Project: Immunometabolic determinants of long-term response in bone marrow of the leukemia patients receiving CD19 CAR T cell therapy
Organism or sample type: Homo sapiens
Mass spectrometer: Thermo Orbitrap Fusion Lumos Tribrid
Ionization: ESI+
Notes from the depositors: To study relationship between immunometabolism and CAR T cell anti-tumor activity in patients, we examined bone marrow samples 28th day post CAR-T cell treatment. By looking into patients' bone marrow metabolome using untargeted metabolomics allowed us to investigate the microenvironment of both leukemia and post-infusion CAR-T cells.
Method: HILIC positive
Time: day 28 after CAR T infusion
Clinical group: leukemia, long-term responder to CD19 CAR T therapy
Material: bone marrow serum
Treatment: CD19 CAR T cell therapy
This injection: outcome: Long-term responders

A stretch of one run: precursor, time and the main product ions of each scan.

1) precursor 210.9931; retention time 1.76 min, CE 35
MZ = [43.0176, 46.0107, 50.0411, 55.0540, 67.0541, 69.0695, 74.9545, 79.0540, 81.0695, 91.0540, 95.0853, 97.0641, 156.1258]
int = [1000, 287, 311, 958, 736, 459, 265, 312, 901, 411, 744, 312, 346]

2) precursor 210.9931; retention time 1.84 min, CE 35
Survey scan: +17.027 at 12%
MZ = [43.0177, 45.0269, 55.0540, 67.0540, 70.0648, 81.0695, 95.0851, 183.0112]
int = [844, 436, 794, 918, 598, 1000, 925, 403]

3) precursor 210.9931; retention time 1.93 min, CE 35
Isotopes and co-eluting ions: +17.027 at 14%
MZ = [41.0385, 43.0177, 49.0631, 55.0540, 65.9633, 67.0540, 79.0541, 81.0696, 81.9972, 91.0540, 95.0852, 100.8704, 109.1006, 130.9265, 148.9213]
int = [271, 642, 315, 753, 254, 612, 332, 1000, 259, 307, 559, 306, 262, 263, 263]

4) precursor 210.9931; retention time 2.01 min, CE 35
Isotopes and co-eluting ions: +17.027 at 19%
MZ = [42.9325, 43.0177, 55.0540, 57.0335, 67.0538, 81.0695, 83.0851, 91.0536, 95.0853, 160.9776]
int = [337, 778, 670, 275, 1000, 608, 366, 348, 733, 344]

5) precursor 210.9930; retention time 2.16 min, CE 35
MZ = [42.0294, 43.0176, 55.0542, 67.0540, 81.0696, 85.9451, 93.0696, 95.0852, 109.1009, 111.0578, 133.8211, 170.0713, 193.1331]
int = [436, 799, 828, 838, 1000, 478, 810, 984, 554, 463, 411, 533, 606]

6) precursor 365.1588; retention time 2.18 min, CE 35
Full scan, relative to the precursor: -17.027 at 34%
MZ = [52.8956, 57.0058, 124.9073, 138.8831, 365.1576]
int = [693, 723, 772, 779, 1000]

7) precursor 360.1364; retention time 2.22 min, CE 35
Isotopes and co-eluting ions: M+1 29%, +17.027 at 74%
MZ = [51.0888, 54.1964, 55.1946, 77.3778, 78.3462, 83.0966, 90.2620, 94.2172, 94.5195, 95.2468, 150.5880, 178.2872, 183.1413, 221.3685, 254.0769]
int = [431, 466, 439, 520, 423, 438, 483, 495, 420, 441, 482, 1000, 481, 570, 525]

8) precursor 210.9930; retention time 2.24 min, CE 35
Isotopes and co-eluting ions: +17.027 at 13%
MZ = [41.0384, 41.9685, 43.0177, 50.9168, 55.0539, 67.0538, 81.0445, 81.0697, 83.0852, 95.0851, 118.1407, 140.0789]
int = [388, 288, 534, 354, 973, 1000, 367, 704, 330, 458, 324, 352]

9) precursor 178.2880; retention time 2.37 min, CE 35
MZ = [54.9938, 58.0649, 91.0538, 92.0573, 119.0487, 120.0803, 121.0881, 139.8564]
int = [298, 587, 1000, 322, 532, 436, 366, 298]

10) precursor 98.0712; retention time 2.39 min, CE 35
MZ = [41.0385, 42.0336, 43.0691, 55.0176, 57.0445, 75.8910, 83.0106, 85.0506, 91.9166, 92.9577, 98.0711]
int = [456, 542, 412, 486, 1000, 467, 453, 400, 437, 380, 650]

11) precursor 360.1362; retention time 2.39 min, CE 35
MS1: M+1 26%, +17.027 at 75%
MZ = [71.8885, 78.9832, 312.2192, 344.7499]
int = [952, 866, 980, 1000]

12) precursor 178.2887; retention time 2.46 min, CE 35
MZ = [43.9344, 44.0492, 45.0332, 50.9631, 58.0649, 65.0785, 69.0332, 80.8807, 91.0539, 120.0806, 127.9924]
int = [255, 274, 299, 278, 547, 254, 551, 281, 1000, 316, 254]

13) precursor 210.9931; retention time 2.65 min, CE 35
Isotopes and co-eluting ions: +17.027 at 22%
MZ = [41.0384, 43.0176, 48.0089, 55.0539, 57.0697, 67.0540, 69.0696, 81.0443, 81.0695, 83.0851, 91.0538, 95.0852, 99.8814, 105.8830, 109.1010, 114.0468]
int = [373, 1000, 291, 958, 257, 623, 455, 942, 830, 411, 294, 543, 298, 284, 477, 288]

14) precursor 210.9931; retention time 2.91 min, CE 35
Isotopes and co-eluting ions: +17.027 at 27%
MZ = [43.0177, 55.0540, 67.0540, 81.0444, 81.0696, 95.0852, 197.9178]
int = [365, 584, 592, 1000, 349, 583, 269]

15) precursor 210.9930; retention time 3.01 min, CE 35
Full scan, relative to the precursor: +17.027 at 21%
MZ = [55.0540, 68.0189, 69.0695, 82.0523, 95.0852, 173.9291, 192.9167, 199.8327]
int = [677, 495, 818, 681, 1000, 573, 534, 630]

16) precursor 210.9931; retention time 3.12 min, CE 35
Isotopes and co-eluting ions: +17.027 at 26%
MZ = [43.0177, 54.9326, 55.0541, 81.0697, 93.0695, 95.0851, 145.1776]
int = [602, 383, 416, 1000, 510, 570, 516]

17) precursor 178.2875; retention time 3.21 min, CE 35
MZ = [51.0693, 52.9851, 58.0648, 69.0333, 88.0212, 91.0538, 119.0488, 172.1009, 173.9805]
int = [276, 277, 436, 519, 356, 1000, 405, 306, 265]

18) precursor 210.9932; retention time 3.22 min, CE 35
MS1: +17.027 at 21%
MZ = [50.9678, 51.9178, 55.0629, 69.0696, 81.0694, 95.0851]
int = [666, 694, 689, 1000, 896, 840]

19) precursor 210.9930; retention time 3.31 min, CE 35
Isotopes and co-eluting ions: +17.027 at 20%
MZ = [42.9125, 43.0177, 48.9037, 52.9872, 54.9117, 55.0541, 57.0331, 67.0540, 69.0695, 81.0696, 83.0854, 95.0853, 123.8799, 135.8449, 150.8086, 153.0691, 174.1458, 207.9049]
int = [420, 631, 428, 437, 392, 712, 436, 1000, 507, 930, 425, 620, 512, 408, 477, 401, 438, 402]

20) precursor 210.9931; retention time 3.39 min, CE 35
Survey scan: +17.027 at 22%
MZ = [43.0177, 50.9473, 54.9585, 55.0541, 61.9312, 67.0539, 69.0696, 81.0695, 94.8951, 95.0851, 108.8622]
int = [379, 304, 329, 516, 296, 478, 347, 557, 331, 1000, 277]

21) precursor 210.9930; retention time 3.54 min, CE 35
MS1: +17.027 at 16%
MZ = [43.0177, 49.9099, 50.9403, 51.0111, 52.9686, 55.0540, 67.0540, 68.9347, 69.0697, 79.0538, 81.0445, 81.0695, 83.0851, 91.0540, 93.0697, 95.0854, 102.8919, 108.0805, 146.1343, 147.1817]
int = [594, 263, 271, 275, 291, 431, 844, 287, 473, 318, 429, 1000, 380, 437, 383, 479, 322, 310, 314, 268]

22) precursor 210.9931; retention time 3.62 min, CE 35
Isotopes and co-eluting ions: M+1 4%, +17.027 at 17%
MZ = [41.0385, 43.0177, 46.0112, 55.0540, 67.0540, 69.0696, 81.0697, 93.0698, 95.0851, 99.9285, 109.1008, 152.1254]
int = [329, 919, 284, 799, 620, 493, 690, 304, 1000, 251, 343, 327]

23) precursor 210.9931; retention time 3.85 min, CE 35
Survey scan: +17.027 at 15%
MZ = [43.0177, 55.0541, 67.0540, 81.0696, 91.0542, 95.0852, 97.1153, 125.1271]
int = [582, 664, 554, 1000, 396, 972, 389, 338]

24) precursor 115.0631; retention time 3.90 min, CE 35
MZ = [43.0289, 44.0493, 45.0463, 45.0526, 115.0628]
int = [96, 1000, 105, 777, 68]

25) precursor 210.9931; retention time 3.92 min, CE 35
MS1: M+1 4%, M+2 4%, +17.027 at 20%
MZ = [43.0177, 50.8960, 55.0540, 57.0696, 66.0349, 67.0540, 81.0697, 83.0851, 95.0854, 109.1010, 121.1488]
int = [622, 279, 1000, 289, 286, 543, 537, 307, 342, 322, 344]

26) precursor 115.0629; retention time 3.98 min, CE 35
MZ = [43.0289, 44.0493, 45.0463, 45.0526, 115.0627]
int = [79, 1000, 129, 719, 82]

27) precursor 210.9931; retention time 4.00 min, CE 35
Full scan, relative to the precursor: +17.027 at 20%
MZ = [44.9986, 55.0540, 67.0539, 69.0696, 81.0694, 87.0435, 95.0853, 99.8957, 120.9259, 151.1219, 176.0338]
int = [438, 1000, 508, 533, 936, 485, 933, 448, 543, 746, 501]

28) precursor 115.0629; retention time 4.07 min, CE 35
MZ = [43.0289, 44.0493, 45.0463, 45.0526, 115.0628]
int = [89, 1000, 128, 826, 97]

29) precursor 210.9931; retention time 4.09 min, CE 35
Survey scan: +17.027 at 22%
MZ = [69.0694, 95.0852, 105.1447, 108.9302, 133.1737, 207.9126]
int = [1000, 945, 745, 766, 750, 889]

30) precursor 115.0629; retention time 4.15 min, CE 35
MZ = [43.0289, 44.0493, 45.0463, 45.0526, 115.0629]
int = [77, 1000, 129, 774, 76]
